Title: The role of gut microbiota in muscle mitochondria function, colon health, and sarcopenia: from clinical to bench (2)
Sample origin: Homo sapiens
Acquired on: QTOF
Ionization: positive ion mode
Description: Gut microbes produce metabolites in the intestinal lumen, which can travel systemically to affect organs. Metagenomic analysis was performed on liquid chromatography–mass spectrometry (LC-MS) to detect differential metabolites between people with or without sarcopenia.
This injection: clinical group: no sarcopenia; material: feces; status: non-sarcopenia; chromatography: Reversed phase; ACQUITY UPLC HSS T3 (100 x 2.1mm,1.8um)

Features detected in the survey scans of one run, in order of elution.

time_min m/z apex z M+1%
6.22 283.2 3.8e2 - -
6.22 301.2 2.8e2 - -
6.22 130.2 2.5e2 - -
6.23 303.1 1.7e3 - -
6.23 222.2 9.2e2 - -
6.23 417.4 2.8e2 - -
6.25 324.2 6.3e2 - -
6.26 302.2 2.1e3 - -
6.26 300.2 1.1e3 - -
6.26 322.1 7.7e2 - -
6.26 361.2 3.5e2 - -
6.26 318.2 1.7e3 - -
6.26 301.2 1.3e3 - -
6.26 517.3 4.2e2 - -
6.27 237.2 1.1e3 - -
6.28 95.1 3.4e2 - -
6.29 325.2 2.6e2 - -
6.30 180.1 4.2e2 - -
6.31 379.1 1.5e3 - -
6.31 575.3 7.7e2 - -
6.31 381.1 5.2e2 - -
6.31 158.0 3.0e2 - -
6.34 230.2 9.3e2 - -
6.34 247.2 5.2e2 - -
6.34 107.1 2.6e2 - -
6.35 108.0 2.7e2 - -
6.36 277.2 1.4e3 - -
6.36 259.2 7.6e2 - -
6.36 94.0 4.1e2 - -
6.36 299.2 8.5e2 - -
6.37 573.2 4.9e2 - -
6.40 595.3 1.3e3 - -
6.40 309.2 1.3e3 - -
6.40 287.2 6.8e2 - -
6.40 269.2 6.7e2 - -
6.40 283.2 3.5e2 - -
6.41 591.3 2.0e3 1 26
6.41 257.0 1.4e3 - -
6.41 406.4 8.4e2 - -
6.41 529.9 2.7e2 - -
6.42 589.3 4.0e2 - -
6.42 159.0 3.8e2 - -
6.42 347.2 3.0e2 - -
6.44 389.2 4.2e2 - -
6.44 367.2 3.7e2 - -
6.44 290.3 3.4e2 - -
6.45 241.2 5.2e2 - -
6.46 425.2 5.6e2 - -
6.47 516.3 7.3e2 - -
6.48 335.2 7.7e2 - -
6.48 463.3 3.9e2 - -
6.48 449.3 3.8e2 - -
6.49 302.2 5.1e2 - -
6.50 293.2 6.6e2 - -
6.50 241.2 4.7e2 - -
6.50 517.3 3.5e2 - -
6.50 88.0 2.9e2 - -
6.51 223.2 6.0e2 - -
6.51 351.2 5.7e2 - -
6.52 95.1 4.6e2 - -
6.52 485.3 3.4e2 - -
6.53 302.2 8.0e2 - -
6.53 465.3 5.0e2 - -
6.54 283.2 3.3e2 - -
6.55 350.1 2.1e3 - -
6.55 352.1 6.1e2 - -
6.55 81.1 5.4e2 - -
6.56 263.2 6.5e2 - -
6.57 229.2 5.6e2 - -
6.59 420.2 1.1e3 1 30
6.59 240.2 7.3e2 - -
6.59 365.3 6.1e2 - -
6.59 305.2 3.7e2 - -
6.60 263.2 9.4e2 - -
6.60 486.3 8.0e2 - -
6.60 109.1 4.4e2 - -
6.60 295.2 1.1e3 - -
6.60 487.3 4.3e2 - -
6.61 275.3 5.8e2 - -
6.63 377.2 1.2e3 - -
6.63 193.2 5.5e2 - -
6.63 211.2 4.8e2 - -
6.64 422.1 1.7e3 - -
6.64 318.3 1.2e3 - -
6.64 353.2 7.4e2 - -
6.64 424.1 4.1e2 - -
6.64 533.3 2.9e2 - -
6.65 95.1 7.4e2 - -
6.65 175.1 5.0e2 - -
6.65 275.3 4.5e2 - -
6.65 313.2 3.9e2 - -
6.66 535.3 3.4e2 - -
6.67 591.2 3.2e2 - -
6.68 629.2 5.2e2 - -
6.68 362.3 3.0e2 - -
6.68 283.2 2.5e2 - -
6.69 456.4 9.1e2 - -
6.69 158.2 6.6e2 - -
6.70 294.1 6.1e2 - -
6.70 489.3 3.6e2 - -
6.70 365.2 2.6e2 - -
6.71 370.1 5.5e2 - -
6.71 569.2 5.2e2 - -
6.71 547.2 4.4e2 - -
6.71 241.2 4.0e2 - -
6.71 239.2 2.9e2 - -
6.72 275.3 4.1e2 - -
6.72 255.2 3.1e2 - -
6.73 596.4 3.7e2 - -
6.74 328.2 6.8e2 - -
6.74 507.3 2.8e2 - -
6.75 390.3 8.4e2 - -
6.75 412.3 6.5e2 - -
6.75 629.2 9.4e2 1 28
6.75 493.3 2.9e2 - -
6.77 619.2 1.9e3 1 33
6.79 275.3 3.7e2 - -
6.80 557.2 9.3e2 - -
6.80 89.1 3.6e2 - -
6.81 241.1 3.5e2 - -
6.82 531.2 5.2e2 - -
6.82 421.3 3.8e2 - -
6.82 519.3 3.2e2 - -
6.83 159.0 3.3e2 - -
6.83 445.3 3.0e2 - -
6.84 272.3 1.9e3 1 20
6.84 328.2 6.4e2 - -
6.84 283.2 2.8e2 - -
6.85 318.3 8.8e2 - -
6.85 281.2 3.0e2 - -
6.86 97.1 4.1e2 - -
6.86 130.2 3.3e2 - -
6.87 333.2 8.8e2 - -
6.87 377.2 4.7e2 - -
6.88 338.1 1.5e3 - -
6.88 291.2 1.3e3 - -
6.88 340.1 5.5e2 - -
6.88 529.9 4.1e2 - -
6.88 355.2 3.8e2 - -
6.89 185.1 2.1e3 - -
6.90 385.4 1.0e3 - -
6.90 237.2 3.0e2 - -
6.90 277.2 7.8e2 - -
6.90 307.2 3.7e2 - -
6.90 305.2 3.4e2 - -
6.90 369.2 2.9e2 - -
6.92 283.2 3.2e2 - -
6.92 421.3 2.7e2 - -
6.93 655.3 9.6e2 - -
6.94 293.2 1.1e3 - -
6.94 304.3 1.0e3 - -
6.95 312.3 3.9e2 - -
6.95 267.2 3.4e2 - -
6.95 221.2 3.3e2 - -
6.95 515.3 3.1e2 - -
6.95 410.3 1.9e3 1 29
6.95 237.2 3.0e2 - -
6.96 507.3 2.8e2 - -
6.97 463.3 3.4e2 - -
6.98 305.2 2.9e2 - -
6.98 241.2 2.7e2 - -
6.99 545.3 2.8e2 - -
6.99 391.3 4.9e2 - -
7.00 413.3 5.3e2 - -
7.00 473.3 4.1e2 - -
7.01 241.0 2.6e2 - -
7.02 259.2 4.0e2 - -
7.04 289.2 8.8e2 - -
7.04 253.2 5.9e2 - -
7.04 343.2 4.7e2 - -
7.04 312.3 3.5e2 - -
7.04 489.3 3.1e2 - -
7.05 589.2 8.4e2 - -
7.05 611.2 6.2e2 1 38
7.08 143.0 6.0e2 - -
7.08 597.2 5.0e2 - -
7.08 521.3 2.9e2 - -
7.09 655.3 3.6e2 - -
7.09 189.1 9.3e2 - -
7.09 108.0 3.6e2 - -
7.09 364.3 3.1e2 - -
7.10 241.1 3.1e2 - -
7.10 495.3 3.1e2 - -
7.10 479.3 2.7e2 - -
7.11 561.3 2.8e2 - -
7.12 311.2 5.5e2 - -
7.13 605.2 1.1e3 1 35
7.13 351.2 8.6e2 - -
7.13 454.1 3.3e2 - -
7.14 432.2 5.8e2 - -
7.14 470.4 5.7e2 - -
7.14 795.5 3.8e2 - -
7.14 817.5 2.0e3 1 41
7.14 595.3 1.5e3 1 39
7.14 346.3 6.8e2 - -
7.14 621.3 3.5e2 - -
7.14 275.2 2.9e2 - -
7.15 553.2 9.1e2 - -
7.15 330.2 8.5e2 - -
7.15 531.2 7.8e2 - -
